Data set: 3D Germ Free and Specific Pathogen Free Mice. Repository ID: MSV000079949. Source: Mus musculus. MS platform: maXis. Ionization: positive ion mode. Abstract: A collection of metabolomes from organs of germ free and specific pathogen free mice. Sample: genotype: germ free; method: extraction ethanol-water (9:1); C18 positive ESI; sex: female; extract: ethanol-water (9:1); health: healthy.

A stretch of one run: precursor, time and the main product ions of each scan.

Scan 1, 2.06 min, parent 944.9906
mz: 183.1009 219.0564 412.2215 643.1565 665.8779 702.1103 729.0474 742.7224 796.8402 945.0018
RelativeIntensity: 0.21 0.20 0.21 0.24 0.19 0.27 0.19 0.27 0.21 1.00

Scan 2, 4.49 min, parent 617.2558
mz: 184.0543 215.1202 233.1019 335.1176 395.1801 454.0212 568.6559 581.1863 615.2408 617.2543
RelativeIntensity: 0.11 0.11 0.11 0.13 0.10 0.10 0.11 0.10 0.15 1.00

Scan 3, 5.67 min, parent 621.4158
mz: 115.0845 141.0942 225.7620 227.1255 229.1391 245.1476 383.1191 406.0622 583.9556 621.4188
RelativeIntensity: 0.17 0.21 0.19 0.23 0.16 0.15 0.15 0.17 0.17 1.00

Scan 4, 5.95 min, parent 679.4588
mz: 101.0775 162.0637 191.1434 195.1074 207.1145 367.2409 389.2946 471.2596 489.2017 679.4616
RelativeIntensity: 0.13 0.16 0.13 0.14 0.13 0.14 0.14 0.15 0.15 1.00

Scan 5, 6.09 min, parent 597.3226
mz: 123.0892 153.0994 209.1190 227.1302 288.0215 409.2215 415.2215 437.2134 521.3015 597.3242
RelativeIntensity: 0.13 0.12 0.18 0.12 0.12 0.39 0.11 0.17 0.12 1.00

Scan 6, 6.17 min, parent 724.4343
mz: 136.9343 147.1187 231.1125 289.1732 296.1169 378.2514 437.1935 438.1988 453.2975 721.4515
RelativeIntensity: 0.12 0.11 0.13 0.17 0.11 0.12 1.00 0.34 0.12 0.11

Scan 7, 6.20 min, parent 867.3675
mz: 195.0992 415.1976 436.7637 437.1908 438.1868 453.1674 453.2307 454.1738 455.1658 491.2664
RelativeIntensity: 0.05 0.05 0.05 0.17 0.07 1.00 0.07 0.18 0.13 0.05

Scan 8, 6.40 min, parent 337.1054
mz: 106.0449 125.0641 135.0868 187.1468 200.0978 224.1727 254.1387 263.1309 321.1752 337.1025
RelativeIntensity: 0.15 0.17 0.13 0.16 0.14 0.19 0.18 0.18 0.15 1.00

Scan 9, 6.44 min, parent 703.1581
mz: 301.1459 337.1043 389.0448 389.1028 390.0444 391.0413 407.0529 408.0528 409.0508 410.0648
RelativeIntensity: 0.08 0.18 0.22 0.09 0.12 0.16 1.00 0.15 0.20 0.10

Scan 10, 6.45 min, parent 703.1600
mz: 153.8530 197.1145 267.0554 389.0461 390.0479 391.0460 393.2622 407.0572 408.0553 409.0515
RelativeIntensity: 0.10 0.10 0.10 0.50 0.13 0.18 0.13 1.00 0.17 0.27

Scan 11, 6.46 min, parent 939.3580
mz: 311.1247 311.1833 337.1047 338.1103 490.4030 620.2230 620.3742 621.2138 622.2387 627.2535
RelativeIntensity: 0.30 0.09 1.00 0.36 0.10 0.08 0.09 0.12 0.10 0.09

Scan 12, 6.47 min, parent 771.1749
mz: 207.1118 238.1579 313.2155 337.1047 337.1535 338.1135 371.2097 421.0709 455.1955 457.0634
RelativeIntensity: 0.09 0.09 0.08 1.00 0.23 0.21 0.09 0.08 0.08 0.11

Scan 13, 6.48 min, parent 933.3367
mz: 277.2050 298.2584 311.1243 338.1200 425.2675 460.2049 619.2226 620.2270 621.2275 640.1000
RelativeIntensity: 0.13 0.14 0.15 0.13 0.13 0.10 1.00 0.39 0.13 0.12

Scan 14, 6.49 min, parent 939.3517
mz: 161.8260 309.1317 311.1272 337.1039 338.1061 445.1617 554.2808 579.1610 620.2231 639.2253
RelativeIntensity: 0.12 0.12 0.19 1.00 0.39 0.12 0.11 0.11 0.11 0.11

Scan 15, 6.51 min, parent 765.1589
mz: 272.1189 337.1049 337.1376 338.1099 347.2071 451.0456 452.0457 469.0529 470.0557 748.2373
RelativeIntensity: 0.18 1.00 0.23 0.18 0.17 0.36 0.20 0.55 0.17 0.15

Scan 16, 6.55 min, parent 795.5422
mz: 135.1191 149.1046 191.1407 337.1015 375.2147 409.0191 409.2563 463.2803 555.2030 795.5411
RelativeIntensity: 0.12 0.11 0.11 0.18 0.11 0.12 0.11 0.11 0.12 1.00

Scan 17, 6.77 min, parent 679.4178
mz: 111.0834 125.1021 149.1315 167.1104 211.1160 351.2861 367.1865 455.5225 466.3323 679.4149
RelativeIntensity: 0.10 0.10 0.10 0.11 0.10 0.09 0.14 0.09 0.09 1.00

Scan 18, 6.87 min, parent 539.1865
mz: 89.0716 271.0899 292.9305 307.0592 369.2024 373.2305 448.9274 537.1876 537.3932 539.1849
RelativeIntensity: 0.13 0.12 0.14 0.12 0.13 0.16 0.11 0.14 0.30 1.00

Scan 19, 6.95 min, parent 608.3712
mz: 133.0900 165.0942 166.0934 177.1177 210.1293 221.1399 232.1355 291.2330 311.2079 338.2726
RelativeIntensity: 1.00 0.28 0.27 0.31 0.24 0.24 0.27 0.53 0.29 0.25

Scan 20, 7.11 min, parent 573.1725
mz: 109.1072 157.1024 193.1275 233.0797 271.1984 333.1987 381.0946 399.2426 553.3413 573.1725
RelativeIntensity: 0.11 0.07 0.06 0.10 0.06 0.07 0.15 0.07 0.07 1.00

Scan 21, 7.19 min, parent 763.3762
mz: 118.9957 201.1028 321.1436 365.1339 366.1373 421.2304 422.2323
RelativeIntensity: 0.05 0.06 0.06 0.22 0.05 1.00 0.19

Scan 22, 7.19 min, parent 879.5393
mz: 314.6996 316.9180 359.1270 365.1358 366.1394 537.3921 538.3983 539.2400 539.3932 542.8002
RelativeIntensity: 0.09 0.07 0.08 1.00 0.49 0.29 0.10 0.07 0.07 0.08

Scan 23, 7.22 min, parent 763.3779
mz: 283.0130 365.1366 366.1430 409.2446 421.2314 422.2350 436.0867 483.3775 484.3749 505.3512
RelativeIntensity: 0.21 0.76 0.18 0.12 1.00 0.22 0.15 0.13 0.12 0.13

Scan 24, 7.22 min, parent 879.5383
mz: 95.0979 364.9516 365.1339 366.1389 367.1413 537.3962 537.4969 538.3981 538.4526 875.4931
RelativeIntensity: 0.07 0.08 1.00 0.21 0.09 0.21 0.07 0.09 0.06 0.07

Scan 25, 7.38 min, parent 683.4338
mz: 95.0592 151.0527 211.0466 223.1322 271.1458 365.1296 492.4258 497.3172 681.4307 683.4323
RelativeIntensity: 0.15 0.17 0.14 0.21 0.15 0.22 0.15 0.15 0.23 1.00

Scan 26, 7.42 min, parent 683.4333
mz: 123.0518 151.1113 171.1142 233.1272 281.1808 345.1210 377.2970 497.2809 681.4358 683.4305
RelativeIntensity: 0.17 0.18 0.18 0.17 0.17 0.16 0.19 0.16 0.33 1.00

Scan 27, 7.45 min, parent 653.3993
mz: 125.0998 149.0707 166.1327 219.1036 262.1710 373.2357 537.4092 540.3209 570.2977 653.4032
RelativeIntensity: 0.15 0.14 0.13 0.12 0.14 0.17 0.18 0.14 0.12 1.00

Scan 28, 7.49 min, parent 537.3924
mz: 233.0718 251.0965 261.1098 293.2087 300.8941 301.1493 319.2330 499.3000 520.3311 537.3947
RelativeIntensity: 0.11 0.09 0.17 0.11 0.12 0.09 0.09 0.09 0.10 1.00

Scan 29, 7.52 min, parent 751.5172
mz: 95.0573 133.0888 163.1158 323.1414 537.3911 539.3836 731.4235 734.4885 749.3878 751.5170
RelativeIntensity: 0.13 0.13 0.12 0.14 0.14 0.13 0.12 0.14 0.19 1.00

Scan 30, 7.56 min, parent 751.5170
mz: 149.0970 166.1149 197.0840 281.2178 381.2500 404.9854 421.2345 730.5291 749.4322 751.5154
RelativeIntensity: 0.05 0.05 0.06 0.06 0.05 0.06 0.05 0.07 0.10 1.00

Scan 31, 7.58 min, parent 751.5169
mz: 85.1118 164.9292 227.1379 411.2739 509.4204 537.4020 545.3740 747.4038 748.4222 751.5160
RelativeIntensity: 0.06 0.06 0.07 0.06 0.06 0.06 0.06 0.06 0.06 1.00

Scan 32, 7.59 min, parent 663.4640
mz: 192.1508 221.1859 227.1319 261.1550 332.0674 365.1271 399.2373 466.7357 611.0620 663.4645
RelativeIntensity: 0.08 0.07 0.08 0.07 0.08 0.07 0.07 0.07 0.07 1.00

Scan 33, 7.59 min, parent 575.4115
mz: 109.0710 135.1284 177.1125 207.1433 241.9152 278.2223 383.2442 406.2223 476.5655 575.4095
RelativeIntensity: 0.14 0.15 0.13 0.13 0.14 0.14 0.14 0.14 0.13 1.00

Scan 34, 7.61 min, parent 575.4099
mz: 153.0577 238.2193 253.1575 399.0029 405.2303 429.9977 517.3788 557.4258 566.0522 575.4105
RelativeIntensity: 0.09 0.09 0.12 0.09 0.13 0.09 0.11 0.10 0.09 1.00

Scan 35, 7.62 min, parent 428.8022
mz: 99.1248 133.0900 164.9282 183.0661 188.1190 199.0981 283.8605 324.3295 385.1745 427.2076
RelativeIntensity: 0.14 0.14 0.17 0.16 0.15 0.15 0.14 1.00 0.34 0.17

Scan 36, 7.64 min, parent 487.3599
mz: 83.0958 161.1693 177.1178 226.1025 301.1355 371.1638 419.1764 469.0102 485.3379 487.3562
RelativeIntensity: 0.09 0.09 0.11 0.12 0.10 0.09 0.11 0.09 0.14 1.00

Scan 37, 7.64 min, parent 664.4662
mz: 157.1322 178.0767 184.0765 192.0323 297.0001 365.2098 403.2349 449.0037 471.4068 664.4662
RelativeIntensity: 0.14 0.12 0.11 0.12 0.11 0.11 0.11 0.12 0.11 1.00

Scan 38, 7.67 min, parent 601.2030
mz: 131.0925 233.0817 234.0862 239.0977 265.2559 301.1407 381.0898 479.1711 480.1722 601.2019
RelativeIntensity: 0.15 0.22 0.16 0.15 0.19 0.38 0.63 0.28 0.17 1.00

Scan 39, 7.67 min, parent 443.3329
mz: 111.0918 133.0707 142.9522 158.1230 187.1524 227.0630 284.2726 364.1281 441.3132 443.3348
RelativeIntensity: 0.18 0.13 0.24 0.13 0.15 0.14 0.13 0.15 0.19 1.00

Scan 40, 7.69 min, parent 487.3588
mz: 135.0822 149.1022 161.1062 164.9333 205.1540 289.1563 328.1955 340.2051 475.4333 487.3595
RelativeIntensity: 0.09 0.09 0.08 0.09 0.08 0.09 0.08 0.08 0.10 1.00

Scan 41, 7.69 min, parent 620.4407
mz: 164.9435 171.1142 187.1197 321.2376 335.2480 483.4987 530.2033 579.3862 617.9407 620.4429
RelativeIntensity: 0.07 0.08 0.08 0.26 0.08 0.08 0.08 0.08 0.08 1.00

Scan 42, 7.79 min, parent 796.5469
mz: 95.0592 127.1221 142.9522 221.1440 241.2386 253.1449 606.3441 612.4042 793.4794 796.5439
RelativeIntensity: 0.20 0.17 0.18 0.16 0.20 0.17 0.17 0.25 0.27 1.00

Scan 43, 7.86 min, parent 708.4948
mz: 96.0949 167.1104 187.1443 221.1445 227.1324 271.2605 290.9608 413.1991 537.3940 708.4920
RelativeIntensity: 0.07 0.08 0.08 0.07 0.09 0.10 0.09 0.09 0.10 1.00

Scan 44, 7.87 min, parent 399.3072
mz: 116.0782 118.9850 143.0892 151.0822 184.2219 193.1359 201.1652 231.2155 341.2844 399.3060
RelativeIntensity: 0.11 0.07 0.06 0.08 0.07 0.06 0.06 0.07 0.06 1.00

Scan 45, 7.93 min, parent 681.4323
mz: 123.1247 291.9078 325.2053 325.8306 445.2325 470.3029 511.9241 678.3949 679.4254 681.4320
RelativeIntensity: 0.07 0.06 0.06 0.07 0.11 0.06 0.07 0.10 0.12 1.00

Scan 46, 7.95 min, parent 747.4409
mz: 89.0698 115.0823 134.1206 155.1081 155.8442 247.0622 389.1644 437.2624 445.2341 446.2292
RelativeIntensity: 0.19 0.16 0.16 0.28 0.16 0.15 0.19 0.16 1.00 0.21

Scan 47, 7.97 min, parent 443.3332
mz: 162.9863 202.0484 259.0354 287.1030 303.1846 313.1257 315.0985 389.1695 390.1647 443.3344
RelativeIntensity: 0.03 0.04 0.05 0.05 0.03 0.04 0.10 0.08 0.05 1.00

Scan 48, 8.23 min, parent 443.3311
mz: 109.1103 121.1016 135.0821 137.1367 268.1329 304.2685 315.1511 315.2570 419.6890 443.3343
RelativeIntensity: 0.12 0.10 0.10 0.11 0.09 0.09 0.09 0.12 0.12 1.00

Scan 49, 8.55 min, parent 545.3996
mz: 93.0794 150.0918 212.0006 218.0398 289.1260 299.1210 333.1840 373.2654 445.3718 545.4011
RelativeIntensity: 0.17 0.13 0.17 0.13 0.15 0.15 0.13 0.15 0.17 1.00

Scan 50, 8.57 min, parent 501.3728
mz: 143.0749 166.1047 195.0105 240.9918 256.2729 269.1530 314.0902 392.1477 457.2865 501.3741
RelativeIntensity: 0.10 0.11 0.09 0.13 0.11 0.10 0.09 0.12 0.11 1.00

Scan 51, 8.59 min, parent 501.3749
mz: 123.0916 150.9820 151.0748 195.1354 321.2361 417.3554 440.7486 498.3680 499.3420 501.3768
RelativeIntensity: 0.06 0.06 0.07 0.08 0.07 0.07 0.07 0.08 0.11 1.00

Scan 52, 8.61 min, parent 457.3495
mz: 95.0932 165.1634 166.1022 171.1249 197.0757 263.1959 273.1400 343.2372 371.1660 457.3497
RelativeIntensity: 0.10 0.10 0.11 0.13 0.12 0.10 0.11 0.10 0.10 1.00

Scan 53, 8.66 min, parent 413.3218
mz: 135.9731 163.0015 215.1087 225.1292 267.2063 275.2396 336.3116 354.1568 356.2322 413.3212
RelativeIntensity: 0.08 0.10 0.09 0.10 0.10 0.13 0.09 0.09 0.10 1.00

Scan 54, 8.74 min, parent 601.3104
mz: 179.0711 259.0339 259.0778 315.0969 316.0970 471.1784 527.2386 528.2458 545.2477 601.3129
RelativeIntensity: 0.22 0.27 0.21 0.48 0.21 0.33 0.28 0.28 0.24 1.00

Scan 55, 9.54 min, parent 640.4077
mz: 62.9866 87.0522 124.0904 189.1222 203.1314 227.1231 229.1467 234.1810 287.1793 299.1247
RelativeIntensity: 0.64 0.70 0.54 0.50 0.74 0.50 1.00 0.46 0.52 0.57

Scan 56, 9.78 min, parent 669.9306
mz: 87.0521 162.1221 200.1263 203.1280 227.1307 233.1780 258.1584 332.2665 667.9540 669.9302
RelativeIntensity: 0.48 0.21 0.41 0.39 0.33 0.28 0.36 0.21 0.36 1.00

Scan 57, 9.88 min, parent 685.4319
mz: 209.1161 242.8497 245.1162 279.2077 412.2498 414.2662 415.2378 426.2629 491.4644 685.4313
RelativeIntensity: 0.13 0.15 0.14 0.16 0.15 0.22 0.16 0.15 0.17 1.00

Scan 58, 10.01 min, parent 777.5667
mz: 160.8993 184.0754 186.1253 239.0913 302.1503 321.1430 443.7495 604.4067 670.9914 777.5667
RelativeIntensity: 0.14 0.17 0.17 0.12 0.15 0.14 0.12 0.12 0.13 1.00

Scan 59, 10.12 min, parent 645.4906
mz: 95.0941 124.0970 179.0702 189.0526 202.0371 292.1930 417.3431 574.2734 589.0824 645.4908
RelativeIntensity: 0.15 0.17 0.16 0.14 0.13 0.17 0.14 0.13 0.13 1.00

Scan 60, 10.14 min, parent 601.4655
mz: 140.0712 150.1088 222.0055 227.9534 247.2496 251.2508 365.1377 373.2155 599.4570 601.4620
RelativeIntensity: 0.08 0.08 0.08 0.08 0.09 0.09 0.08 0.12 0.08 1.00
